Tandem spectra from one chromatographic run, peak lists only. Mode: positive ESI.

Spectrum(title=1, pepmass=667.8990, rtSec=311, mz=[110.0706, 120.0815, 129.1032, 133.0875, 136.0746, 146.0936, 169.1001, 177.1121, 186.0915, 200.1447, 201.1239, 215.1416, 622.0331, 623.0377], intensity=[87, 149, 148, 81, 84, 77, 61, 113, 57, 59, 62, 56, 1000, 169])

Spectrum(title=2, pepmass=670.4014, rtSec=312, mz=[102.0668, 110.0703, 120.0817, 124.0803, 129.1025, 133.0845, 136.0753, 159.0920, 177.1107, 265.1213, 266.1516, 539.9979, 622.0253, 623.0284], intensity=[619, 302, 263, 237, 484, 369, 180, 255, 356, 182, 200, 257, 1000, 481])

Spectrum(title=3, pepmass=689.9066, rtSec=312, mz=[110.0714, 120.0817, 129.1007, 133.0861, 134.0895, 144.0756, 166.0899, 177.1117, 187.0698, 201.1242, 210.1174, 221.1358, 232.1258, 235.1041], intensity=[316, 832, 944, 1000, 492, 423, 848, 827, 328, 374, 434, 353, 395, 346])

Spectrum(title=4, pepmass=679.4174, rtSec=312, mz=[102.0678, 120.0803, 124.0807, 129.1024, 133.0842, 141.1015, 155.1003, 177.1120, 185.0907, 188.0995, 201.1223, 213.0865, 215.1371, 237.1277], intensity=[532, 552, 406, 1000, 948, 347, 392, 637, 286, 351, 293, 441, 358, 336])

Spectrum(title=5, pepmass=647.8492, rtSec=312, mz=[120.0780, 129.1010, 159.0917, 183.1455, 185.1629, 201.1233, 213.0894, 221.0917, 226.1517, 227.1061, 234.1312, 249.1062, 367.2239, 485.2458], intensity=[602, 1000, 421, 252, 334, 991, 300, 284, 311, 247, 263, 245, 288, 261])

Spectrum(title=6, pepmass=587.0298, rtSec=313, mz=[110.0711, 120.0806, 129.1021, 173.0919, 173.1277, 189.0861, 207.1123, 209.1033, 217.0831, 231.1216, 235.1065, 251.1193, 316.1140, 385.1357], intensity=[423, 966, 518, 636, 518, 1000, 848, 493, 753, 565, 625, 368, 538, 425])

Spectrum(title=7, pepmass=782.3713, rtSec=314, mz=[110.0703, 129.1022, 136.0763, 154.0490, 155.0823, 171.0772, 173.1286, 189.0867, 201.1231, 213.0860, 217.0831, 274.0983, 316.1128, 456.2557], intensity=[298, 750, 253, 253, 333, 398, 508, 587, 333, 275, 1000, 298, 417, 348])

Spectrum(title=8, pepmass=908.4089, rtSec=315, mz=[129.1022, 231.0605, 256.1628, 273.0715, 343.2093, 388.0985, 389.1028, 473.1879, 501.1825, 502.1859, 572.2189, 643.2549, 644.2598, 756.3411], intensity=[228, 342, 275, 381, 380, 1000, 230, 419, 941, 260, 839, 849, 229, 232])

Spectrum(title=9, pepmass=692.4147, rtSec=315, mz=[110.0729, 120.0812, 129.1019, 133.0846, 136.0753, 158.0437, 171.1130, 185.1253, 186.1245, 230.1455, 244.0920, 255.1439, 343.2065, 630.2852], intensity=[341, 534, 1000, 350, 296, 273, 324, 335, 279, 246, 319, 463, 406, 562])

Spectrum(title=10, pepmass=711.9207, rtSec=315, mz=[104.0520, 110.0713, 120.0801, 129.1018, 133.0843, 136.0748, 159.0912, 177.1123, 186.1237, 187.1430, 201.1223, 221.1345, 240.1331, 260.1033], intensity=[277, 306, 440, 1000, 428, 354, 373, 309, 296, 264, 343, 269, 280, 538])

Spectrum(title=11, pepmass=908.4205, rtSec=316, mz=[158.0467, 231.0635, 256.1685, 273.0758, 343.2130, 388.1026, 389.1061, 458.2408, 473.1929, 501.1884, 502.1882, 572.2262, 573.2261, 643.2632], intensity=[229, 373, 255, 276, 372, 1000, 198, 247, 273, 732, 199, 611, 202, 398])

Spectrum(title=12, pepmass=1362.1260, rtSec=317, mz=[204.0891, 272.1738, 343.2105, 388.1018, 458.2408, 501.1872, 572.2281, 573.2342, 631.2903, 643.2639, 645.2708, 756.3450, 757.3441, 1362.1211], intensity=[143, 247, 1000, 238, 268, 342, 682, 302, 184, 476, 147, 299, 146, 580])

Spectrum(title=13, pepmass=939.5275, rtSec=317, mz=[129.1031, 149.0755, 186.1257, 187.1459, 201.1247, 215.1417, 243.0808, 243.1354, 260.1091, 261.1126, 344.1851, 373.1933, 401.1705, 668.9107], intensity=[542, 328, 179, 498, 213, 222, 188, 242, 1000, 179, 213, 473, 196, 214])

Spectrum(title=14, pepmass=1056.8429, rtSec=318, mz=[104.0546, 129.1032, 149.0770, 187.1456, 201.1237, 215.1410, 229.1202, 243.0816, 260.1090, 261.1130, 300.1224, 344.1851, 373.1952, 471.2531], intensity=[159, 410, 228, 432, 194, 348, 190, 215, 1000, 172, 170, 164, 454, 173])

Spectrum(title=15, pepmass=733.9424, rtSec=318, mz=[110.0740, 120.0816, 129.1031, 133.0859, 136.0797, 141.1039, 144.0786, 155.0839, 155.1013, 159.0948, 175.1172, 177.1112, 215.1385, 260.1086], intensity=[527, 433, 1000, 424, 615, 512, 354, 374, 417, 444, 369, 591, 330, 497])

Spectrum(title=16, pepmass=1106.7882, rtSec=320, mz=[110.0718, 120.0806, 129.1022, 136.0746, 240.0971, 240.1331, 241.1003, 258.1077, 329.1480, 330.1476, 358.1560, 458.1894, 459.1859, 480.2818], intensity=[346, 179, 1000, 242, 445, 153, 200, 295, 396, 179, 248, 167, 200, 180])

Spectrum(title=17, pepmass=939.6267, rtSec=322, mz=[104.0533, 120.0809, 129.1029, 136.0750, 149.0733, 175.1183, 187.1441, 215.1381, 229.1170, 243.0784, 260.1058, 261.1103, 357.1749, 373.1873], intensity=[240, 226, 525, 337, 413, 250, 524, 357, 215, 230, 1000, 221, 255, 352])

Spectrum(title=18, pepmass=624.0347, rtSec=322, mz=[129.1027, 331.9517, 351.9583, 393.9703, 413.9753, 415.9712, 455.9873, 475.9919, 477.9887, 540.0051, 541.0079, 558.0158, 622.0297, 624.0325], intensity=[11, 14, 12, 31, 19, 24, 29, 37, 48, 102, 20, 41, 1000, 21])

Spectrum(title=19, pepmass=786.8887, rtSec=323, mz=[110.0673, 120.0765, 129.0972, 132.0760, 136.0701, 159.0854, 173.1190, 186.1168, 187.1353, 201.1146, 213.0788, 229.1107, 356.1319, 389.2177], intensity=[410, 198, 1000, 153, 442, 502, 169, 239, 256, 227, 309, 156, 183, 172])

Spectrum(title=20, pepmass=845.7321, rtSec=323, mz=[104.0491, 110.0667, 120.0757, 129.0976, 136.0703, 183.1063, 185.0845, 186.1166, 187.1359, 201.1164, 215.1293, 229.1071, 260.0962, 285.1429], intensity=[235, 402, 240, 1000, 362, 216, 303, 280, 548, 280, 245, 240, 450, 306])

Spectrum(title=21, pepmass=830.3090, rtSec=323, mz=[102.0505, 110.0653, 120.0758, 129.0968, 130.0595, 136.0695, 159.0862, 185.0822, 186.1162, 200.1322, 201.0779, 201.1144, 240.0875, 358.1390], intensity=[174, 186, 377, 1000, 149, 380, 177, 149, 148, 165, 212, 140, 382, 177])

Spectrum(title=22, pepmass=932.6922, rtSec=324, mz=[110.0665, 120.0759, 129.0975, 136.0706, 143.1124, 173.1215, 201.1151, 358.1574, 414.2182, 465.1090, 513.2801, 593.2958, 593.7972, 594.3002], intensity=[314, 266, 1000, 264, 229, 641, 269, 277, 187, 197, 206, 624, 314, 183])

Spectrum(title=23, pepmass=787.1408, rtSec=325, mz=[110.0667, 120.0762, 129.0974, 130.0615, 136.0698, 157.0915, 159.0842, 185.0847, 186.1172, 187.1349, 201.1142, 213.0786, 215.1293, 285.1440], intensity=[649, 165, 1000, 161, 669, 191, 296, 189, 179, 154, 187, 227, 198, 171])

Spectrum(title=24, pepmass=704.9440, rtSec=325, mz=[102.0505, 110.0677, 120.0755, 129.0973, 136.0698, 149.0685, 173.1201, 185.0832, 187.1349, 197.1200, 209.0840, 215.1311, 260.0964, 300.1043], intensity=[187, 263, 202, 1000, 379, 172, 228, 173, 231, 159, 195, 161, 305, 202])

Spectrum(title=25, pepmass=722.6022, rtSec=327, mz=[110.0710, 119.0490, 120.0796, 129.1013, 130.0646, 136.0752, 159.0902, 169.1330, 171.1126, 186.1227, 197.1268, 201.1219, 226.1518, 312.1547], intensity=[251, 118, 247, 367, 240, 1000, 473, 153, 212, 136, 135, 118, 201, 135])

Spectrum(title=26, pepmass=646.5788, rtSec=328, mz=[110.0722, 120.0817, 129.1029, 136.0767, 147.1133, 209.1048, 248.1618, 266.1261, 337.2001, 365.1952, 379.1859, 436.2312, 446.2634, 622.2975], intensity=[532, 485, 226, 1000, 246, 252, 512, 310, 320, 238, 210, 227, 568, 339])

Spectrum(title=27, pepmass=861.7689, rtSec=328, mz=[110.0722, 120.0813, 129.1031, 136.0766, 147.1128, 209.1051, 248.1614, 337.1992, 365.1940, 408.2359, 436.2322, 446.2626, 447.2643, 861.7710], intensity=[1000, 532, 361, 258, 332, 433, 709, 816, 652, 428, 607, 876, 279, 967])

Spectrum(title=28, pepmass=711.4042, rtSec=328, mz=[120.0819, 129.1032, 136.0760, 159.0919, 171.1506, 175.1230, 199.1435, 199.1821, 213.1612, 227.1762, 228.1798, 263.1352, 326.2459, 417.7122], intensity=[154, 308, 276, 172, 117, 114, 122, 540, 214, 1000, 116, 110, 388, 151])

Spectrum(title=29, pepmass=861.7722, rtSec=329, mz=[110.0726, 120.0817, 129.1027, 136.0777, 147.1143, 209.1050, 248.1622, 337.2009, 365.1958, 408.2389, 436.2347, 446.2640, 447.2670, 861.7752], intensity=[1000, 362, 392, 244, 254, 324, 602, 706, 586, 375, 641, 743, 232, 808])

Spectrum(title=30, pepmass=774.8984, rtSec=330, mz=[110.0721, 115.0882, 120.0818, 129.1034, 130.0659, 136.0768, 137.0803, 159.0932, 169.1343, 185.1650, 186.1250, 226.1568, 251.1044, 312.1545], intensity=[320, 157, 214, 568, 257, 1000, 187, 801, 271, 155, 258, 173, 157, 211])

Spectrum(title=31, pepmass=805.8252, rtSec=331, mz=[101.0700, 110.0716, 129.1018, 130.0646, 136.0753, 159.0915, 169.1329, 185.1624, 186.1227, 201.1220, 226.1557, 251.1014, 279.0967, 312.1540], intensity=[145, 341, 663, 333, 1000, 643, 257, 189, 154, 204, 164, 153, 137, 145])

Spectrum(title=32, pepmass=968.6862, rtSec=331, mz=[102.0537, 129.1004, 130.0665, 132.0825, 136.0780, 159.0900, 201.1247, 244.0927, 261.0914, 288.1392, 316.1363, 390.1756, 788.3271, 946.3958], intensity=[269, 743, 438, 339, 271, 1000, 408, 303, 295, 313, 303, 265, 263, 271])

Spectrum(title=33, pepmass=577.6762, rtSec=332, mz=[102.0678, 120.0788, 124.0801, 129.1011, 133.0860, 146.0923, 152.0553, 166.0910, 177.1130, 203.0612, 223.1506, 226.1509, 314.0987, 436.2212], intensity=[506, 373, 293, 177, 1000, 256, 140, 206, 516, 138, 175, 172, 145, 165])

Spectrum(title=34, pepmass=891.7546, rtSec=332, mz=[120.0806, 129.1028, 136.0760, 137.0763, 207.1103, 213.0830, 230.0752, 358.1310, 599.3067, 604.3255, 726.3705, 877.9233, 878.4275, 878.9368], intensity=[711, 1000, 519, 460, 447, 426, 574, 505, 439, 556, 439, 558, 670, 588])

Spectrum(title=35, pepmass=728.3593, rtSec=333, mz=[110.0705, 120.0804, 129.1022, 130.0660, 136.0751, 145.0586, 173.1266, 201.0883, 217.1337, 243.1349, 244.0912, 294.1905, 357.1388, 360.1555], intensity=[500, 540, 1000, 335, 641, 333, 414, 427, 538, 359, 586, 341, 339, 366])

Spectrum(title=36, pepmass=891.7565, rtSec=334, mz=[120.0800, 129.0648, 129.1029, 136.0758, 207.1189, 230.0735, 243.1100, 244.0924, 341.1062, 358.1359, 359.1294, 375.1665, 877.9332, 878.4423], intensity=[541, 496, 741, 868, 464, 385, 759, 519, 506, 1000, 423, 417, 837, 896])

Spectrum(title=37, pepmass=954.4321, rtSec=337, mz=[129.1021, 136.0751, 189.0864, 201.0862, 217.0809, 278.1515, 288.1190, 316.1139, 387.1488, 498.2357, 499.2374, 532.1899, 603.2246, 757.3359], intensity=[230, 229, 271, 247, 1000, 251, 539, 241, 185, 190, 218, 221, 253, 183])

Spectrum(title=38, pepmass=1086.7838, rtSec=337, mz=[189.0880, 201.0866, 217.0807, 218.0832, 246.1566, 288.1200, 316.1112, 374.2159, 502.2703, 532.1893, 573.3079, 574.3145, 672.3792, 887.4616], intensity=[448, 228, 1000, 223, 213, 377, 311, 181, 183, 302, 690, 189, 173, 253])

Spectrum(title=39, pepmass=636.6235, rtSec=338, mz=[120.0806, 129.1026, 130.0668, 132.0814, 133.0863, 136.0762, 147.1130, 189.0875, 201.1242, 207.1107, 216.1111, 217.0813, 244.1072, 441.2237], intensity=[952, 604, 404, 651, 739, 472, 430, 450, 454, 739, 538, 1000, 625, 361])

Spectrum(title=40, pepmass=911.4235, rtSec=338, mz=[129.1018, 172.0603, 259.0909, 301.1021, 430.1450, 431.1483, 543.2267, 544.2319, 614.2654, 615.2690, 685.3020, 686.3054, 798.3864, 811.3041], intensity=[173, 389, 710, 611, 1000, 300, 828, 158, 738, 284, 541, 196, 204, 222])

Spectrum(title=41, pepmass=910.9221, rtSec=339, mz=[172.0605, 241.0830, 250.1192, 259.0918, 301.1015, 430.1433, 431.1474, 543.2291, 614.2639, 615.2698, 685.3004, 686.3020, 798.3849, 811.3024], intensity=[340, 149, 162, 491, 579, 1000, 249, 594, 670, 155, 311, 137, 173, 170])

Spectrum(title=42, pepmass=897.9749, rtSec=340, mz=[120.0805, 129.1021, 136.0747, 173.1281, 185.0925, 187.1057, 217.0823, 219.1441, 242.1470, 246.1137, 247.1431, 329.1885, 357.1341, 529.2874], intensity=[451, 1000, 394, 601, 402, 606, 383, 637, 536, 355, 790, 372, 467, 399])

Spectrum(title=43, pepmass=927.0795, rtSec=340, mz=[120.0786, 136.0712, 172.0573, 256.1634, 259.0872, 284.1904, 301.0981, 343.2012, 430.1358, 431.1398, 543.2164, 614.2557, 685.2884, 686.2930], intensity=[179, 225, 329, 239, 704, 182, 420, 394, 1000, 253, 493, 397, 260, 196])

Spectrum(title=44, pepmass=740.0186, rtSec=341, mz=[102.0522, 120.0795, 129.0635, 129.0991, 136.0732, 159.0874, 187.0666, 221.0893, 247.1041, 248.1542, 258.1036, 265.1144, 393.1641, 446.2506], intensity=[443, 650, 528, 479, 1000, 285, 364, 292, 288, 466, 794, 251, 301, 391])

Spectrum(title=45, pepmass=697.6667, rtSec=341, mz=[120.0785, 129.0993, 136.0727, 147.1084, 159.0831, 171.1092, 247.1049, 248.1555, 258.1016, 265.1123, 275.0990, 332.1159, 446.2509, 680.3467], intensity=[490, 550, 1000, 242, 171, 176, 270, 437, 245, 849, 340, 266, 256, 180])

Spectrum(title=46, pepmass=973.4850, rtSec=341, mz=[120.0787, 129.0985, 169.0947, 171.0713, 173.1235, 181.0940, 199.1009, 214.1157, 280.1572, 394.1980, 442.2670, 493.2648, 866.9215, 867.4465], intensity=[337, 789, 331, 386, 394, 463, 331, 364, 510, 524, 512, 1000, 596, 443])

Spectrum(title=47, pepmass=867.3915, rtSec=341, mz=[110.0684, 120.0792, 129.0984, 136.0719, 159.0864, 173.0895, 186.1224, 189.0834, 217.0742, 247.1047, 266.1411, 288.1153, 573.2981, 672.3687], intensity=[436, 512, 988, 341, 379, 254, 239, 542, 1000, 316, 280, 313, 428, 300])

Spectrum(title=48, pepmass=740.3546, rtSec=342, mz=[102.0524, 110.0691, 120.0783, 129.0628, 129.1010, 136.0723, 159.0882, 171.1068, 187.0665, 230.1081, 248.1547, 258.1026, 318.1564, 446.2517], intensity=[459, 327, 1000, 442, 441, 893, 636, 285, 403, 271, 319, 604, 307, 371])

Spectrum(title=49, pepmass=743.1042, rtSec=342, mz=[102.0535, 110.0683, 120.0789, 129.0993, 130.0844, 136.0733, 159.0883, 171.1084, 181.0958, 199.1048, 216.0900, 248.1561, 258.1047, 318.1591], intensity=[265, 541, 1000, 532, 196, 859, 536, 391, 192, 360, 194, 226, 399, 596])

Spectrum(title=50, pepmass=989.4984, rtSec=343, mz=[102.0522, 120.0797, 129.0997, 138.0486, 159.0880, 173.1241, 199.1035, 200.1342, 213.1563, 265.1102, 301.0947, 318.1577, 543.2127, 544.2241], intensity=[360, 411, 1000, 307, 628, 369, 449, 415, 333, 484, 365, 454, 362, 321])

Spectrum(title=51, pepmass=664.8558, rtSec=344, mz=[110.0702, 120.0798, 129.1013, 130.0475, 136.0772, 141.1008, 169.0969, 197.1296, 201.1203, 215.1393, 243.1309, 268.1628, 328.1105, 622.0267], intensity=[193, 210, 242, 86, 125, 96, 251, 128, 88, 82, 121, 115, 138, 1000])

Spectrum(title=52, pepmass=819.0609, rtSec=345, mz=[110.0710, 120.0810, 129.1029, 136.0756, 159.0908, 171.1134, 199.1063, 209.1027, 282.1456, 300.1520, 318.1649, 365.1927, 436.2309, 465.2322], intensity=[423, 328, 349, 334, 274, 238, 429, 254, 245, 250, 1000, 346, 187, 195])

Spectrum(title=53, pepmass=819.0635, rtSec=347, mz=[110.0714, 120.0804, 129.1022, 136.0760, 143.1183, 159.0887, 171.1129, 199.1070, 221.1117, 300.1544, 318.1655, 337.1990, 365.1919, 436.2249], intensity=[824, 682, 638, 286, 209, 234, 461, 351, 383, 221, 1000, 268, 417, 208])

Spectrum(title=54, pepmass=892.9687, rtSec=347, mz=[120.0814, 129.1019, 136.0733, 159.0906, 199.1794, 217.0801, 227.1745, 263.1355, 302.1483, 312.2281, 326.2423, 327.2446, 425.3086, 589.3865], intensity=[196, 393, 371, 202, 391, 177, 1000, 192, 188, 170, 908, 195, 244, 160])

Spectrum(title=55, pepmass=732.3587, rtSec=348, mz=[120.0820, 129.1020, 130.0633, 136.0756, 147.0765, 155.0776, 172.0727, 199.1056, 201.1217, 226.1204, 229.0944, 231.1195, 240.1314, 323.1499], intensity=[794, 1000, 420, 946, 433, 476, 406, 440, 409, 413, 395, 427, 499, 481])

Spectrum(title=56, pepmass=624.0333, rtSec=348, mz=[289.9431, 331.9529, 351.9584, 393.9695, 413.9778, 415.9707, 455.9851, 475.9919, 477.9882, 540.0049, 541.0099, 558.0146, 622.0292, 624.0343], intensity=[15, 21, 16, 29, 22, 21, 32, 33, 53, 124, 21, 46, 1000, 26])

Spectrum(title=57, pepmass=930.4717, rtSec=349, mz=[110.0717, 120.0804, 129.1018, 136.0765, 143.1175, 155.0810, 159.0883, 169.0965, 171.1117, 173.1287, 201.1209, 215.1370, 227.1024, 231.0971], intensity=[1000, 463, 914, 388, 291, 295, 316, 319, 370, 456, 342, 328, 435, 319])

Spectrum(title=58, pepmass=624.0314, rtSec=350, mz=[289.9441, 331.9521, 351.9605, 393.9690, 413.9754, 415.9703, 455.9863, 475.9938, 477.9884, 540.0060, 541.0062, 558.0162, 622.0292, 624.0339], intensity=[15, 26, 20, 47, 26, 22, 35, 39, 62, 141, 16, 53, 1000, 25])

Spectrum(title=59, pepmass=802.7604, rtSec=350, mz=[110.0703, 120.0801, 129.1021, 136.0744, 155.0827, 159.0918, 183.1495, 185.1616, 195.1082, 212.0992, 217.0833, 242.1487, 245.0741, 355.1924], intensity=[470, 674, 1000, 841, 362, 746, 381, 392, 462, 485, 544, 428, 820, 430])

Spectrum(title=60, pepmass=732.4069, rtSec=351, mz=[110.0712, 120.0818, 129.1022, 136.0764, 143.0813, 159.0892, 173.1287, 186.1196, 201.1212, 219.1329, 240.0934, 272.1625, 285.1562, 466.2303], intensity=[707, 748, 1000, 716, 359, 559, 986, 509, 716, 427, 470, 786, 418, 368])

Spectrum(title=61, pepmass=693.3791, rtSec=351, mz=[110.0739, 120.0797, 129.1017, 130.0647, 136.0750, 155.0946, 159.0888, 167.0813, 183.1481, 215.1369, 226.1167, 311.1376, 466.2505, 467.2173], intensity=[369, 491, 1000, 272, 448, 268, 350, 253, 341, 301, 313, 307, 251, 412])

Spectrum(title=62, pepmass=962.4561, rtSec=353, mz=[120.0794, 129.1033, 136.0765, 155.0808, 157.0975, 185.0918, 201.1244, 226.1215, 242.1119, 254.1487, 341.1821, 342.1771, 374.1660, 375.1725], intensity=[450, 354, 332, 210, 208, 226, 230, 251, 385, 264, 310, 205, 1000, 263])

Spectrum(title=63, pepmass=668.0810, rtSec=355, mz=[110.0703, 120.0808, 129.1011, 136.0749, 159.0916, 166.0863, 173.1269, 231.1104, 258.1060, 322.1871, 514.2542, 540.0051, 622.0295, 623.0304], intensity=[173, 271, 212, 149, 166, 176, 64, 69, 66, 63, 68, 112, 1000, 183])

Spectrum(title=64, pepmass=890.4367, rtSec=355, mz=[120.0798, 129.1030, 136.0762, 159.0900, 173.0937, 187.1086, 195.1158, 199.1083, 201.1208, 212.1048, 214.1193, 215.1345, 226.1516, 258.1425], intensity=[1000, 973, 340, 419, 216, 205, 242, 223, 200, 259, 266, 203, 207, 286])

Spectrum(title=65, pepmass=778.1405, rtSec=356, mz=[110.0713, 120.0807, 129.1019, 136.0753, 148.0604, 159.0910, 169.0979, 181.0977, 186.1233, 201.1214, 212.1030, 231.1233, 233.1632, 280.1676], intensity=[179, 1000, 754, 240, 197, 169, 123, 154, 212, 126, 139, 126, 156, 127])

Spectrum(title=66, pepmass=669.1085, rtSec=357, mz=[110.0706, 120.0802, 129.1006, 136.0788, 159.0892, 166.0865, 171.1118, 201.1209, 209.1038, 231.1116, 249.1198, 253.1166, 622.0286, 623.0346], intensity=[129, 144, 113, 63, 94, 136, 57, 56, 122, 72, 88, 64, 1000, 138])

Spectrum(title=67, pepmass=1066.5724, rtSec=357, mz=[120.0799, 129.1006, 159.0899, 170.0906, 197.1271, 204.0885, 215.1400, 217.0944, 243.1415, 248.1268, 284.1378, 357.1537, 531.2477, 542.2349], intensity=[522, 1000, 583, 480, 334, 385, 323, 323, 329, 353, 451, 318, 472, 379])

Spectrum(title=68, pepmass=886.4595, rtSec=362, mz=[120.0799, 129.1026, 136.0753, 159.0908, 171.1483, 199.1397, 199.1801, 213.0850, 226.1547, 227.1752, 326.2416, 425.3102, 471.3270, 773.4277], intensity=[546, 616, 422, 312, 285, 306, 785, 277, 271, 1000, 729, 282, 363, 215])

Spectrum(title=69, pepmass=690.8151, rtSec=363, mz=[104.0550, 110.0709, 120.0790, 129.1030, 136.0742, 159.0912, 221.0941, 231.1237, 301.1274, 329.1575, 343.1570, 349.1491, 357.1492, 542.2375], intensity=[213, 277, 885, 717, 323, 1000, 246, 191, 189, 312, 251, 216, 253, 332])

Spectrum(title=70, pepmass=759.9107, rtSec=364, mz=[110.0715, 120.0805, 129.1026, 130.0633, 136.0759, 145.0963, 159.0900, 183.1448, 201.0872, 201.1232, 209.1032, 237.1345, 240.1375, 298.1397], intensity=[387, 749, 1000, 277, 508, 237, 389, 240, 346, 299, 262, 369, 242, 439])

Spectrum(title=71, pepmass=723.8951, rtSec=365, mz=[102.0549, 110.0708, 120.0801, 129.1030, 130.0635, 136.0745, 143.0777, 159.0885, 183.1492, 217.0815, 217.1372, 280.1354, 287.0965, 393.2240], intensity=[215, 515, 856, 1000, 239, 527, 216, 234, 224, 259, 202, 254, 212, 203])

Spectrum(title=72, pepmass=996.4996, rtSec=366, mz=[120.0803, 129.1017, 136.0742, 148.0599, 173.1266, 181.0965, 199.1064, 216.0966, 256.1282, 261.1426, 267.1457, 297.1910, 394.2111, 410.1701], intensity=[1000, 823, 505, 375, 264, 262, 379, 274, 372, 313, 361, 266, 356, 292])

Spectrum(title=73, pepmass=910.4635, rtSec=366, mz=[102.0537, 110.0707, 120.0817, 129.1024, 136.0757, 159.0895, 185.1643, 201.1220, 213.1591, 215.1410, 240.1309, 269.1272, 312.2272, 672.8188], intensity=[172, 241, 614, 682, 596, 249, 455, 442, 1000, 164, 172, 176, 401, 153])

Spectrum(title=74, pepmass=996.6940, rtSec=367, mz=[102.0549, 104.0514, 120.0799, 129.1009, 147.0760, 159.0894, 169.0929, 173.1292, 201.1242, 244.1339, 261.1462, 269.1253, 283.1407, 454.2306], intensity=[334, 364, 903, 1000, 252, 468, 323, 333, 291, 397, 280, 291, 269, 296])

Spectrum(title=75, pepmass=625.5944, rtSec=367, mz=[120.0803, 331.9550, 351.9608, 393.9712, 413.9768, 477.9884, 478.9881, 540.0039, 541.0076, 558.0150, 559.0145, 622.0280, 623.0300, 624.0344], intensity=[36, 36, 39, 62, 61, 66, 58, 131, 104, 40, 49, 791, 1000, 190])

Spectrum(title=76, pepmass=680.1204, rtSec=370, mz=[110.0733, 120.0789, 129.1010, 130.0497, 132.0819, 136.0770, 159.0913, 169.0969, 173.0908, 201.1207, 209.1062, 226.0821, 275.2058, 622.0233], intensity=[217, 670, 1000, 227, 338, 387, 372, 228, 241, 346, 299, 210, 210, 254])

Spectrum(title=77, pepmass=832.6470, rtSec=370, mz=[110.0717, 120.0805, 129.1031, 130.0635, 136.0755, 159.0899, 166.0601, 171.1119, 199.1054, 201.1219, 213.0874, 231.0973, 245.0795, 276.1332], intensity=[406, 823, 1000, 264, 805, 774, 255, 237, 242, 407, 259, 275, 239, 268])

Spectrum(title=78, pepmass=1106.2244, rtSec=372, mz=[129.1038, 199.1813, 227.1743, 244.1650, 256.1393, 284.1407, 326.2425, 397.3188, 415.2231, 425.3109, 475.2959, 547.2606, 588.3737, 928.4547], intensity=[177, 324, 1000, 482, 239, 187, 752, 232, 230, 572, 156, 161, 296, 317])

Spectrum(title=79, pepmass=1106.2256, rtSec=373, mz=[136.0764, 199.1798, 227.1749, 244.1667, 326.2419, 327.2449, 425.3102, 426.3120, 475.2902, 489.3085, 560.3773, 588.3750, 928.4479, 929.4557], intensity=[159, 489, 1000, 295, 947, 236, 424, 193, 176, 170, 179, 255, 275, 310])

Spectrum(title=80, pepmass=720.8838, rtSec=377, mz=[110.0715, 120.0807, 129.1021, 136.0753, 141.1021, 169.0974, 189.0861, 209.1025, 216.1330, 270.1440, 298.1385, 310.1753, 498.2549, 546.2570], intensity=[194, 448, 1000, 190, 392, 396, 231, 157, 248, 195, 383, 210, 204, 188])

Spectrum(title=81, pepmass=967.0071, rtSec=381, mz=[110.0714, 120.0808, 129.1030, 136.0747, 187.1061, 199.1790, 215.1382, 227.1744, 233.1654, 261.1593, 326.2429, 425.3110, 489.3037, 967.0047], intensity=[251, 443, 878, 407, 350, 380, 274, 726, 239, 284, 1000, 344, 278, 212])

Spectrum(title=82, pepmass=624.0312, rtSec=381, mz=[289.9417, 331.9539, 351.9574, 393.9695, 413.9755, 415.9703, 455.9854, 475.9915, 477.9881, 540.0046, 541.0075, 558.0145, 622.0291, 624.0309], intensity=[13, 18, 12, 32, 25, 26, 24, 33, 42, 132, 20, 41, 1000, 29])

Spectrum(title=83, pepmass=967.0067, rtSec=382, mz=[120.0808, 129.1018, 136.0768, 199.1430, 199.1798, 227.1756, 312.2275, 326.2427, 327.2462, 425.3129, 426.3152, 588.3779, 672.8191, 673.3198], intensity=[407, 357, 221, 170, 489, 1000, 163, 974, 194, 371, 179, 207, 164, 175])

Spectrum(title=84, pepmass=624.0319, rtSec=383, mz=[291.9380, 331.9530, 351.9600, 393.9709, 413.9740, 415.9703, 455.9859, 475.9921, 477.9891, 540.0054, 541.0061, 558.0159, 622.0296, 624.0327], intensity=[10, 16, 13, 36, 23, 16, 27, 38, 43, 114, 19, 42, 1000, 27])

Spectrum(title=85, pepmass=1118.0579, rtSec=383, mz=[101.0729, 120.0811, 129.1015, 136.0762, 166.0601, 186.0751, 213.0880, 215.1044, 217.0820, 237.1346, 245.0778, 258.1044, 274.0914, 284.1174], intensity=[330, 456, 1000, 658, 506, 311, 364, 342, 316, 325, 401, 306, 311, 618])

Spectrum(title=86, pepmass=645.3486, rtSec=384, mz=[102.0561, 120.0841, 129.1048, 136.0765, 166.0899, 185.1663, 199.1806, 227.1778, 228.1786, 256.1506, 284.1456, 326.2364, 329.1869, 426.2115], intensity=[250, 362, 296, 473, 1000, 299, 626, 745, 262, 296, 347, 281, 270, 245])

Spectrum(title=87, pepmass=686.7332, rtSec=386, mz=[102.0583, 104.0554, 110.0722, 120.0828, 129.1040, 130.1074, 136.0780, 159.0910, 183.1161, 223.1068, 237.1398, 251.1497, 355.1761, 600.3199], intensity=[191, 132, 307, 566, 1000, 168, 271, 126, 170, 134, 122, 154, 148, 124])

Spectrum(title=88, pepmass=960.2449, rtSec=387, mz=[120.0823, 129.1040, 136.0781, 159.0942, 166.0629, 186.1287, 201.1270, 221.1300, 226.1226, 226.1571, 237.1399, 284.1284, 451.2774, 484.2531], intensity=[731, 1000, 570, 617, 802, 552, 700, 396, 461, 598, 832, 456, 446, 463])

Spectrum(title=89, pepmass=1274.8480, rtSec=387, mz=[126.0551, 129.1010, 138.0550, 144.0661, 167.0332, 179.0311, 186.0762, 187.0797, 196.0577, 204.0857, 244.1076, 274.0929, 292.1008, 366.1379], intensity=[231, 468, 137, 143, 267, 144, 405, 137, 165, 472, 174, 1000, 484, 138])

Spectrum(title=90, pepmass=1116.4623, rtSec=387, mz=[102.0555, 120.0796, 129.1017, 136.0783, 166.0607, 220.1090, 228.1717, 230.1488, 237.1331, 276.1352, 284.1224, 475.2843, 603.3875, 860.4564], intensity=[233, 697, 1000, 231, 227, 248, 281, 237, 472, 236, 256, 220, 256, 239])

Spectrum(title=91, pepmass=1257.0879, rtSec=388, mz=[101.0693, 120.0815, 138.0551, 144.0692, 167.0306, 186.0760, 204.0846, 228.1703, 244.1091, 274.0923, 275.0940, 292.1018, 366.1342, 783.4186], intensity=[202, 252, 246, 220, 216, 281, 655, 206, 277, 1000, 333, 616, 236, 204])

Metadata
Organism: Homo sapiens
MS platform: maXis
Material: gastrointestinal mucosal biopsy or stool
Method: aqueous extract, maXis
Study: Human dataset
Accession: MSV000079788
